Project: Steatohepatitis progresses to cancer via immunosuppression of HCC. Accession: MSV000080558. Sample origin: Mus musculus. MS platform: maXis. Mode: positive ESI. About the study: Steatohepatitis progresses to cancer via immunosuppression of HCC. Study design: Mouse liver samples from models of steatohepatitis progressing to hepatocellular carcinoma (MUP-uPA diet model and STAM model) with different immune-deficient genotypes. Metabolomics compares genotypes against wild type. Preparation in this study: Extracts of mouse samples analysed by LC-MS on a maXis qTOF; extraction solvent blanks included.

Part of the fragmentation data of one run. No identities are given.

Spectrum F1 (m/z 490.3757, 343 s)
over 30%: 490.3714 | 5 to 30%: 85.0288; 127.0846; 210.1389; 286.1173; 287.7091; 331.2824; 431.2759; 444.3284; 463.2591; 474.2689 | up to 5%: 86.0985; 144.1049; 185.0986; 191.1012; 275.1989; 315.0845; 355.6870; 367.1447; 439.7369; 451.7694; 474.2928

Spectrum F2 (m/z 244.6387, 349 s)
over 30%: 224.1246; 233.1316; 242.1351 | 5 to 30%: 81.0728; 170.0738; 197.1073; 206.1171; 215.1184; 234.1358 | up to 5%: 93.0728; 129.0677; 141.0238; 162.0835; 167.0732; 179.0914; 183.1169; 192.0953; 196.0942; 201.0534; 216.1190; 225.1262; 243.1384

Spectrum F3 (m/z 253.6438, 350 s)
over 30%: 233.1252; 242.1347 | 5 to 30%: 93.0720; 97.1051; 106.0681; 107.0847; 143.0556; 151.1488; 157.0356; 165.0668; 170.0767; 172.9775; 202.0823; 205.0988; 224.1173; 228.1593; 234.1221; 243.1329; 245.1151; 249.0328; 251.1427; 251.1737

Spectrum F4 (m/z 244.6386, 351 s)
over 30%: 224.1252; 233.1296; 242.1353 | 5 to 30%: 170.0787; 171.1181; 176.0775; 215.1184; 234.1307 | up to 5%: 79.0575; 81.0735; 164.0791; 177.0874; 183.0792; 186.0882; 187.0727; 188.0914; 193.0941; 193.1329; 195.1242; 203.1040; 206.1117; 213.1652

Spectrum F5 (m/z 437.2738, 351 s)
over 30%: 355.2632; 409.1866 | 5 to 30%: 183.0975; 213.1630; 229.0758; 246.1352; 279.2131; 299.2158; 356.2686; 382.7389; 389.1570; 396.1894; 400.7320; 401.2066; 407.1662; 408.2397; 410.1965; 410.7554; 427.1874; 428.7902; 430.2265; 437.2727

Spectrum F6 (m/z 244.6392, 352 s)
over 30%: 233.1307; 242.1357 | 5 to 30%: 206.1127; 215.1217; 224.1247 | up to 5%: 83.0857; 91.0555; 131.0847; 145.1004; 147.1179; 161.0684; 163.0729; 169.0710; 170.0804; 174.0803; 174.0977; 183.0877; 197.1103; 233.0564; 234.1358; 234.2760; 235.1155

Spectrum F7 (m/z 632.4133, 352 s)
over 30%: 355.2629; 447.2421; 465.2547; 632.4141 | 5 to 30%: 185.1317; 245.1541; 273.1853; 356.2617; 373.2750; 374.2803; 393.2160; 411.2216; 412.2236; 428.2726; 429.2321; 430.2359; 448.2414; 466.2551; 467.2567; 483.2717; 623.4113; 623.9109

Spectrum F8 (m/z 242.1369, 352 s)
over 30%: 224.1264; 233.1298; 242.1371 | 5 to 30%: 105.0724; 117.0714; 140.0945; 169.0702; 177.0842; 183.0851; 184.1002; 185.1357; 186.0929; 197.1344; 197.8026; 201.0230; 203.1079; 205.1550; 206.1183; 207.1790; 215.1164; 221.0755; 224.0774

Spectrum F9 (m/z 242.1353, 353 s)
over 30%: 224.1269; 233.1299; 242.1363 | 5 to 30%: 93.0720; 107.0879; 120.0576; 127.0427; 159.0301; 161.0735; 164.0752; 183.1099; 190.0986; 191.1085; 193.1111; 196.1037; 197.1140; 206.1132; 207.0541; 213.0897; 215.1221; 233.0916; 234.1320

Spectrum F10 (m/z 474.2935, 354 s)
over 30%: 355.2620; 428.2718; 431.2770; 432.2765; 437.2710; 447.2415; 465.2538 | 5 to 30%: 287.0878; 356.2692; 373.2702; 393.2042; 411.2226; 419.2634; 429.2687; 435.2457; 437.1981; 437.7740; 449.2957; 460.2619; 466.2647; 467.2661; 474.2924

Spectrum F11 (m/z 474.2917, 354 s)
over 30%: 337.2572; 355.2635; 411.2245; 428.2675; 431.2761; 432.2751; 437.2713; 437.7709; 465.2501 | 5 to 30%: 109.1020; 129.1066; 193.1264; 292.1108; 319.2643; 356.2661; 373.2256; 373.2767; 393.2064; 401.7580; 433.2757; 447.2394; 466.2591

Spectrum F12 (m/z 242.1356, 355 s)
over 30%: 224.1244; 233.1298; 242.1375 | 5 to 30%: 81.0669; 117.0694; 141.0583; 146.1049; 157.0157; 161.0758; 170.0747; 177.0840; 183.0824; 206.1075; 207.1762; 215.1234; 218.9698; 223.1128; 223.1666; 233.0872 | up to 5%: 175.1465

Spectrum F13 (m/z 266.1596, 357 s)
over 30%: 215.1189; 224.1279; 233.1316; 242.1351 | 5 to 30%: 116.0392; 139.0756; 146.1125; 158.0199; 159.0342; 175.0132; 178.0843; 178.9407; 184.0954; 187.1069; 190.0368; 197.1194; 207.0510; 251.0930; 252.1438; 253.1083; 254.1425; 255.0879

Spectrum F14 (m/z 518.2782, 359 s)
over 30%: 413.2391; 431.2439; 449.2573; 467.2705 | 5 to 30%: 120.0848; 129.1020; 145.0620; 339.1995; 342.2050; 395.2294; 414.2437; 432.2524; 450.2649; 465.2648; 468.2684; 469.2985; 477.2535; 495.2603; 496.2188; 496.2639; 507.4965; 515.2315

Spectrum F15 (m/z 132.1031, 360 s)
over 30%: 86.0988; 132.1026 | 5 to 30%: 87.1018; 112.0225; 113.9629; 118.0348 | up to 5%: 90.9756

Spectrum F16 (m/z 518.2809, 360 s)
over 30%: 431.2494; 449.2630; 467.2645; 477.2463; 495.2635; 516.3826 | 5 to 30%: 86.0966; 126.0221; 165.0377; 168.0883; 289.6954; 396.2410; 413.2318; 414.2438; 432.2532; 450.2535; 462.2641; 496.2658; 513.2927; 515.2595; 515.3073; 516.2249

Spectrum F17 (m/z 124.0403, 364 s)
over 30%: 124.0406 | 5 to 30%: 80.0521; 84.9607; 90.0199; 106.0060; 121.0472 | up to 5%: 77.0826

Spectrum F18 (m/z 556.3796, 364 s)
over 30%: 556.3829 | 5 to 30%: 86.0995; 110.0730; 120.0777; 132.1017; 158.0928; 196.0697; 213.0870; 255.1101; 301.7864; 303.2101; 313.6897; 317.2211; 377.2106; 411.2153; 449.2591; 465.3038; 467.2486; 514.2667 | up to 5%: 184.0797; 201.1180; 214.0912

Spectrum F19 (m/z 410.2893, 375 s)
over 30%: 410.2909 | 5 to 30%: 81.0383; 99.0810; 119.0955; 144.1019; 184.0747; 189.1710; 205.1589; 221.1767; 225.1543; 227.1907; 273.1849; 339.2189; 340.2251; 343.1045; 351.2202; 355.2749; 357.2368; 357.2922; 372.2596; 387.1299; 408.2394

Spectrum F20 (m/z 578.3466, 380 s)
over 30%: 578.3421 | 5 to 30%: 84.0848; 86.0994; 120.0880; 129.1041; 225.1094; 255.1154; 299.1343; 310.3858; 351.2983; 397.3313; 403.2596; 519.1094; 558.3901; 560.3317; 560.9825; 562.2620; 566.8044; 575.3669; 575.6806; 576.5040 | up to 5%: 311.1343

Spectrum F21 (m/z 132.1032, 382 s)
over 30%: 86.0981; 132.1030 | 5 to 30%: 84.0652; 87.1027 | up to 5%: 80.9929; 95.8777; 121.0348

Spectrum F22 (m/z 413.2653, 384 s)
over 30%: 413.2636 | 5 to 30%: 119.0877; 135.0834; 163.1154; 195.1090; 197.0880; 215.1826; 222.0006; 235.1784; 247.1118; 267.0219; 267.1462; 279.2179; 282.0731; 311.1643; 311.1992; 319.1854; 343.2145; 344.2271; 365.7227; 368.7496; 411.2829

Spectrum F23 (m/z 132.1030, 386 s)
over 30%: 86.0988; 132.1035 | 5 to 30%: 113.9634 | up to 5%: 87.1026; 112.0309; 115.9640

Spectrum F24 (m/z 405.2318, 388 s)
over 30%: 277.2145; 359.1877 | 5 to 30%: 81.0369; 131.0030; 135.0827; 175.1429; 183.1499; 186.9108; 197.1280; 205.1569; 219.9651; 243.1562; 319.1957; 337.2092; 339.2223; 360.1895; 363.2474; 377.1979; 379.2010; 387.1922; 403.2390; 405.2374

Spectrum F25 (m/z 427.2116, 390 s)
over 30%: 327.1036; 347.2583; 427.2089 | 5 to 30%: 122.0925; 159.1150; 223.1234; 225.0777; 263.1658; 326.1269; 329.2406; 330.2514; 346.2478; 354.2745; 363.2527; 372.2537; 373.2796; 385.2317; 389.2701; 403.8837; 410.2250; 425.1839; 425.3032

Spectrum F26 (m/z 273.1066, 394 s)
over 30%: 135.0821; 167.0233; 206.0732; 273.1063 | 5 to 30%: 99.0462; 107.0870; 113.0145; 119.0892; 120.0275; 126.0284; 132.9580; 135.0585; 139.0371; 156.0490; 173.1336; 178.0550; 192.9622; 206.1117; 219.0134; 221.0358; 238.1591; 245.0935

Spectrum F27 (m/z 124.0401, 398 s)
over 30%: 124.0391 | 5 to 30%: 84.9592; 99.9491 | up to 5%: 106.0313

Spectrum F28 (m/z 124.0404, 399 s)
over 30%: 124.0409 | up to 5%: 80.0537

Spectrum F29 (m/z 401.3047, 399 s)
over 30%: 151.1520; 159.1196; 213.1649; 337.2567; 383.2972; 384.3013; 401.3016 | 5 to 30%: 81.0745; 119.0851; 129.0678; 134.1089; 145.1026; 187.1522; 255.0054; 262.1773; 307.1351; 339.2211; 340.2870; 355.2656; 359.1063; 361.2198; 399.2665

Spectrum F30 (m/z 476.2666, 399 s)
over 30%: 119.0879; 415.2132; 476.2647 | 5 to 30%: 131.0013; 135.0797; 157.9667; 281.1402; 287.2381; 288.0572; 314.0955; 366.1427; 373.1906; 388.1929; 408.8546; 416.2239; 417.1991; 423.2228; 427.1903; 428.1746; 433.1731; 454.1779; 469.0720
